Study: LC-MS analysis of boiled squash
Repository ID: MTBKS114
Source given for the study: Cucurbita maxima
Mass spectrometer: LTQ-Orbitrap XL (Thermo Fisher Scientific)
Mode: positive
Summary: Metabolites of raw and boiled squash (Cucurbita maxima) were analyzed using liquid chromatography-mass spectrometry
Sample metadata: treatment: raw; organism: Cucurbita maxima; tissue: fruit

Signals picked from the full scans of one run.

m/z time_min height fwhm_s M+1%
671.652 5.40 1.8e5 13 -
713.634 5.40 1.6e5 15 -
972.489 5.40 1.6e5 10 -
804.567 5.40 1.6e5 10 -
844.551 5.40 1.5e5 7 -
1140.417 5.40 1.3e5 13 -
1222.380 5.40 1.2e5 9 -
1011.475 5.40 1.2e5 7 -
429.240 5.40 1.1e5 28 -
122.920 5.40 1.1e5 13 -
714.632 5.43 3.0e5 4 71
840.576 5.43 2.3e5 10 -
755.615 5.43 2.2e5 10 -
841.573 5.43 2.1e5 6 -
883.556 5.43 2.1e5 9 -
1009.496 5.43 1.9e5 4 -
1092.458 5.43 1.4e5 4 74
358.835 5.43 1.2e5 9 -
1135.439 5.43 9.3e4 7 -
610.719 5.43 9.3e4 7 -
926.528 5.43 8.6e4 13 -
694.680 5.43 7.2e4 7 -
837.596 5.45 5.4e5 7 78
753.634 5.45 5.4e5 7 71
921.557 5.45 4.5e5 7 82
1132.460 5.45 4.3e5 7 34
630.688 5.45 4.1e5 10 -
1130.462 5.45 3.6e5 7 49
1050.497 5.45 2.9e5 7 -
1216.422 5.45 2.4e5 7 41
1090.479 5.45 2.1e5 7 -
378.805 5.45 2.0e5 10 -
342.106 5.45 1.9e5 13 -
1089.480 5.45 1.8e5 7 -
1214.423 5.45 1.7e5 7 56
274.873 5.45 1.5e5 10 -
880.078 5.45 1.3e5 7 -
526.757 5.45 1.1e5 7 -
796.117 5.45 1.1e5 6 -
442.796 5.45 1.1e5 7 -
190.912 5.45 1.0e5 10 -
1257.403 5.45 9.9e4 6 -
964.039 5.45 9.4e4 7 -
1006.021 5.45 9.0e4 6 -
837.098 5.45 8.6e4 6 -
1088.481 5.45 8.3e4 6 -
548.725 5.45 7.8e4 7 -
626.789 5.47 5.8e5 4 -
710.750 5.47 5.7e5 4 -
882.573 5.47 4.4e5 6 -
794.711 5.47 4.3e5 6 -
714.650 5.47 4.2e5 10 -
798.611 5.47 4.1e5 9 -
878.673 5.47 4.0e5 6 -
752.635 5.47 3.8e5 7 -
420.910 5.47 3.7e5 6 -
836.597 5.47 3.7e5 7 -
962.634 5.47 3.2e5 6 -
966.534 5.47 3.2e5 7 -
669.673 5.47 2.7e5 7 52
796.709 5.47 2.6e5 6 -
1005.519 5.47 2.5e5 7 98
1046.596 5.47 2.5e5 6 -
880.671 5.47 2.4e5 6 -
920.558 5.47 2.4e5 7 -
504.871 5.47 2.2e5 6 -
879.625 5.47 2.1e5 4 -
964.632 5.47 2.1e5 6 -
837.644 5.47 2.0e5 6 -
795.663 5.47 1.9e5 6 -
418.018 5.47 1.8e5 10 -
460.864 5.47 1.7e5 6 -
1132.556 5.47 1.7e5 6 -
380.062 5.47 1.6e5 10 -
501.979 5.47 1.4e5 7 -
1004.519 5.47 1.4e5 7 -
707.858 5.47 1.3e5 7 -
439.916 5.47 1.3e5 10 -
669.902 5.47 1.2e5 7 -
836.645 5.47 1.2e5 6 -
1300.383 5.47 1.2e5 6 -
922.605 5.47 1.2e5 4 -
838.097 5.47 1.2e5 7 80
1006.568 5.47 9.6e4 6 -
791.820 5.47 8.2e4 6 -
401.909 5.47 7.8e4 7 -
546.727 5.50 6.4e5 10 -
294.843 5.50 5.7e5 10 -
462.766 5.50 5.0e5 10 -
122.927 5.50 4.3e5 9 -
315.950 5.50 3.6e5 10 -
399.911 5.50 2.7e5 10 -
210.882 5.50 2.5e5 12 -
651.795 5.50 2.3e5 9 -
567.834 5.50 2.2e5 10 -
483.872 5.50 2.1e5 9 -
668.673 5.50 2.0e5 7 -
126.921 5.50 1.7e5 12 -
735.757 5.50 1.6e5 9 -
122.929 5.50 1.6e5 9 -
355.955 5.50 1.4e5 12 -
653.793 5.50 1.2e5 7 -
754.136 5.50 1.2e5 7 -
737.755 5.50 1.1e5 6 -
691.800 5.50 1.1e5 7 -
168.930 5.50 1.0e5 10 -
523.877 5.50 9.8e4 10 -
607.839 5.50 9.5e4 7 -
1298.385 5.50 8.2e4 6 -
903.680 5.50 8.0e4 6 -
485.871 5.50 7.4e4 6 -
194.033 5.52 6.1e5 12 -
718.618 5.52 5.5e5 4 -
231.988 5.52 5.5e5 12 -
271.993 5.52 1.8e5 13 -
311.077 5.52 1.4e5 7 -
156.150 5.52 1.1e5 6 -
233.987 5.52 8.8e4 19 -
317.948 5.52 8.5e4 9 -
234.037 5.52 8.5e4 16 -
466.734 5.55 6.5e5 4 -
145.145 5.55 5.2e5 6 -
336.990 5.55 4.6e5 6 -
172.037 5.55 4.5e5 7 -
213.100 5.55 3.1e5 6 -
190.157 5.55 7.5e4 6 -
348.784 5.57 6.2e5 6 -
432.746 5.57 5.2e5 6 -
124.096 5.57 2.1e5 5 -
188.176 5.57 1.5e5 6 -
176.894 5.60 6.5e5 7 -
312.827 5.60 2.3e5 6 -
118.086 5.60 1.4e5 6 -
272.873 5.62 5.5e5 6 -
465.041 5.62 5.3e5 6 -
337.172 5.62 4.5e5 7 -
867.238 5.62 4.3e5 7 33
175.121 5.62 4.0e5 10 -
679.065 5.62 3.6e5 6 -
679.288 5.62 1.4e5 6 -
198.124 5.62 1.1e5 6 -
179.982 5.62 1.0e5 4 -
777.042 5.62 9.4e4 6 -
235.186 5.62 7.9e4 10 -
196.082 5.65 6.4e5 10 -
682.240 5.65 5.3e5 6 21
859.129 5.65 4.5e5 6 -
441.100 5.65 4.2e5 6 -
298.993 5.65 3.7e5 13 -
505.176 5.65 2.7e5 9 20
418.155 5.65 2.4e5 4 -
103.087 5.65 2.2e5 6 -
237.109 5.65 1.8e5 6 -
208.972 5.65 1.5e5 6 -
306.949 5.65 1.5e5 6 -
135.085 5.65 1.4e5 10 -
142.026 5.65 1.0e5 10 -
603.153 5.65 9.8e4 7 -
131.082 5.65 9.8e4 9 -
557.111 5.65 9.7e4 6 -
841.119 5.65 9.5e4 6 -
479.056 5.65 8.4e4 4 -
282.021 5.65 8.3e4 16 -
318.129 5.65 8.2e4 6 -
885.248 5.65 8.0e4 4 -
284.018 5.65 7.8e4 16 -
294.264 5.65 7.8e4 12 -
241.202 5.65 7.8e4 6 -
179.074 5.67 6.9e5 7 14
610.219 5.67 4.6e5 6 21
360.150 5.67 4.5e5 9 13
641.109 5.67 2.6e5 7 -
432.171 5.67 2.4e5 6 -
685.240 5.67 2.0e5 6 -
268.103 5.67 1.5e5 10 -
298.097 5.67 1.4e5 6 -
351.069 5.67 1.3e5 6 -
458.186 5.67 1.2e5 6 -
484.142 5.67 1.2e5 6 -
163.060 5.67 9.6e4 9 -
306.095 5.67 7.9e4 9 -
160.060 5.67 7.9e4 6 -
438.101 5.67 7.9e4 7 -
134.058 5.70 6.6e5 4 -
772.272 5.70 4.1e5 6 28
844.293 5.70 2.8e5 9 30
961.336 5.70 1.6e5 7 -
328.008 5.70 1.5e5 6 -
326.011 5.70 1.3e5 7 -
782.257 5.70 1.0e5 7 38
366.079 5.70 9.7e4 6 -
651.209 5.70 8.8e4 7 -
684.256 5.70 7.8e4 9 -
134.058 5.72 5.2e5 4 -
712.287 5.72 1.8e5 10 36
164.055 5.72 1.4e5 12 -
467.127 5.72 1.1e5 9 -
818.278 5.72 1.1e5 7 -
667.229 5.72 1.1e5 9 -
277.139 5.72 1.0e5 6 -
285.119 5.72 9.1e4 6 -
434.117 5.72 7.5e4 6 -
186.053 5.72 7.1e4 10 -
216.063 5.74 3.9e5 7 -
252.144 5.74 3.7e5 6 -
247.129 5.74 3.4e5 6 -
266.098 5.74 2.5e5 6 -
423.101 5.74 1.7e5 7 -
446.151 5.74 9.0e4 9 -
116.032 5.74 8.5e4 12 -
649.218 5.74 8.1e4 12 -
135.042 5.77 3.1e5 7 -
267.082 5.77 2.7e5 6 -
379.111 5.77 2.0e5 6 -
424.085 5.77 1.6e5 6 -
652.193 5.77 9.9e4 6 -
147.050 5.77 9.7e4 9 -
172.001 5.77 9.2e4 7 -
134.042 5.80 5.9e5 9 -
380.095 5.80 3.1e5 10 -
101.071 5.80 3.0e5 9 -
104.071 5.80 2.3e5 4 -
134.052 5.80 2.1e5 7 -
279.130 5.80 2.1e5 6 -
134.037 5.80 1.8e5 6 -
116.031 5.80 1.6e5 7 -
134.058 5.80 1.3e5 9 -
134.037 5.80 1.1e5 9 -
134.035 5.80 8.5e4 9 -
393.127 5.82 5.6e5 7 -
407.106 5.82 4.7e5 7 -
432.171 5.82 1.9e5 12 -
330.141 5.82 1.2e5 9 -
448.133 5.82 1.1e5 7 -
700.100 5.82 1.1e5 7 -
437.117 5.82 1.1e5 7 -
167.022 5.82 1.1e5 7 -
110.027 5.82 1.0e5 6 -
280.114 5.82 9.8e4 6 -
527.149 5.82 8.1e4 7 -
140.011 5.82 8.1e4 12 -
137.132 5.82 7.8e4 16 -
188.737 5.82 7.6e4 21 -
188.730 5.82 7.0e4 22 -
188.734 5.82 7.0e4 22 -
104.111 5.84 3.0e5 6 -
104.112 5.84 1.9e5 6 -
713.131 5.84 1.5e5 7 -
291.130 5.84 8.8e4 7 -
198.862 5.84 7.9e4 18 -
296.145 5.87 4.0e5 7 -
404.140 5.87 2.4e5 9 -
816.298 5.87 1.9e5 7 42
188.032 5.87 1.9e5 6 -
273.119 5.87 1.7e5 7 -
105.104 5.87 1.5e5 7 -
410.106 5.87 1.2e5 7 -
786.288 5.87 9.7e4 10 -
550.234 5.89 2.7e5 9 19
396.126 5.89 2.6e5 7 -
594.224 5.89 2.2e5 9 -
309.058 5.89 2.1e5 6 -
285.013 5.89 1.7e5 13 -
177.123 5.89 1.7e5 7 -
390.160 5.89 1.4e5 4 -
1124.373 5.89 1.4e5 9 38
756.277 5.89 1.2e5 10 -
603.153 5.89 1.2e5 7 -
253.092 5.89 1.1e5 7 -
366.116 5.89 1.0e5 4 -
885.249 5.89 1.0e5 7 -
261.144 5.89 9.9e4 7 -
1047.303 5.89 9.0e4 9 -
1029.291 5.89 8.8e4 7 -
300.129 5.91 6.4e5 6 -
279.047 5.91 4.2e5 7 -
446.187 5.91 4.1e5 6 -
191.066 5.91 2.5e5 9 -
1138.388 5.91 2.0e5 6 -
284.134 5.91 1.8e5 6 -
408.090 5.91 1.7e5 4 -
270.118 5.91 1.6e5 7 -
175.108 5.91 1.5e5 7 -
206.102 5.91 1.5e5 7 -
162.076 5.91 8.6e4 10 -
370.145 5.94 5.5e5 6 -
295.113 5.94 4.8e5 9 -
814.282 5.94 4.2e5 18 39
312.129 5.94 2.7e5 12 -
449.116 5.94 2.1e5 7 -
418.155 5.94 1.9e5 7 -
388.145 5.94 1.3e5 8 -
506.172 5.94 1.3e5 6 -
714.115 5.94 7.3e4 9 -
149.057 5.96 6.1e5 8 7
179.128 5.96 5.5e5 14 -
131.034 5.96 1.6e5 8 -
143.082 5.96 1.1e5 8 -
132.102 5.96 9.5e4 8 -
357.249 5.96 7.2e4 11 -
127.039 5.99 6.4e5 6 -
116.071 5.99 1.6e5 8 -
221.113 6.01 2.3e5 14 -
867.238 6.01 2.3e5 9 34
962.320 6.01 1.1e5 6 -
148.038 6.01 1.0e5 11 -
148.037 6.01 9.9e4 6 -
148.083 6.01 9.5e4 9 -
176.103 6.04 6.7e5 8 -
223.092 6.04 1.8e5 14 -
159.076 6.04 1.1e5 10 -
847.312 6.04 7.5e4 10 -
328.008 6.04 7.4e4 8 -
179.630 6.04 7.4e4 12 -
326.011 6.04 7.3e4 12 -
247.058 6.07 4.1e5 10 -
262.103 6.07 4.0e5 11 9
162.112 6.07 4.0e5 8 -
261.037 6.07 3.6e5 17 -
165.076 6.07 2.6e5 8 -
152.584 6.07 1.4e5 5 -
239.069 6.07 1.2e5 12 -
149.067 6.07 9.8e4 10 -
240.108 6.07 8.6e4 11 -
388.094 6.07 8.0e4 25 -
238.092 6.07 7.4e4 8 -
564.213 6.07 7.4e4 8 -
219.170 6.09 1.6e5 8 -
417.160 6.09 1.6e5 8 -
187.060 6.09 1.5e5 11 -
179.055 6.09 1.3e5 16 -
282.118 6.09 1.3e5 13 -
385.134 6.09 9.8e4 16 -
133.050 6.09 8.1e4 20 -
540.947 6.09 7.6e4 25 -
355.123 6.09 7.2e4 21 -
266.123 6.12 4.4e5 13 11
255.107 6.12 9.9e4 10 -
164.092 6.12 8.4e4 17 -
472.166 6.15 5.4e5 10 16
325.103 6.15 4.9e5 12 20
325.123 6.15 4.5e5 8 23
325.130 6.15 2.2e5 11 -
634.219 6.15 1.3e5 10 27
205.071 6.15 1.2e5 20 -
458.150 6.15 1.0e5 11 -
325.137 6.15 9.8e4 11 -
235.092 6.15 9.1e4 14 -
973.325 6.15 9.0e4 9 -
325.148 6.15 8.4e4 8 -
115.039 6.15 8.2e4 11 -
176.078 6.15 7.1e4 7 -
525.121 6.17 4.1e5 9 19
247.081 6.17 3.0e5 11 -
811.272 6.17 2.5e5 9 34
279.119 6.17 2.2e5 11 -
112.051 6.17 2.0e5 8 -
241.071 6.17 2.0e5 11 -
193.050 6.17 1.9e5 11 -
991.335 6.17 1.6e5 11 44
187.037 6.17 1.6e5 13 -
229.071 6.17 1.5e5 9 -
109.028 6.17 1.4e5 16 -
540.612 6.17 1.3e5 22 -
122.027 6.17 1.2e5 9 -
687.174 6.17 1.2e5 9 28
199.060 6.17 1.1e5 11 -
423.090 6.17 1.1e5 17 -
326.122 6.17 1.0e5 11 -
235.060 6.17 9.9e4 11 -
211.060 6.17 9.2e4 11 -
306.118 6.17 8.2e4 8 -
326.107 6.17 7.4e4 11 -
451.144 6.17 7.1e4 12 -
384.150 6.20 3.8e5 15 15
143.082 6.20 3.3e5 8 -
829.282 6.20 3.3e5 12 30
325.127 6.20 2.7e5 9 -
666.245 6.20 2.2e5 11 27
1009.346 6.20 2.0e5 12 42
712.287 6.20 1.8e5 12 22
325.094 6.20 1.7e5 11 -
181.071 6.20 1.5e5 28 -
217.071 6.20 1.3e5 11 -
325.132 6.20 1.1e5 14 -
289.084 6.20 7.0e4 14 -
284.080 6.23 2.8e5 23 -
278.135 6.23 2.6e5 9 -
846.309 6.23 2.1e5 22 -
957.370 6.23 1.5e5 6 -
1008.362 6.23 1.1e5 11 -
115.039 6.23 1.1e5 16 -
1188.426 6.23 1.0e5 15 46
939.861 6.23 8.7e4 6 -
192.087 6.25 5.4e5 9 8
705.185 6.25 4.7e5 17 27
786.312 6.25 2.6e5 6 60
948.365 6.25 2.1e5 7 75
203.155 6.25 2.1e5 10 -
777.306 6.25 1.6e5 6 -
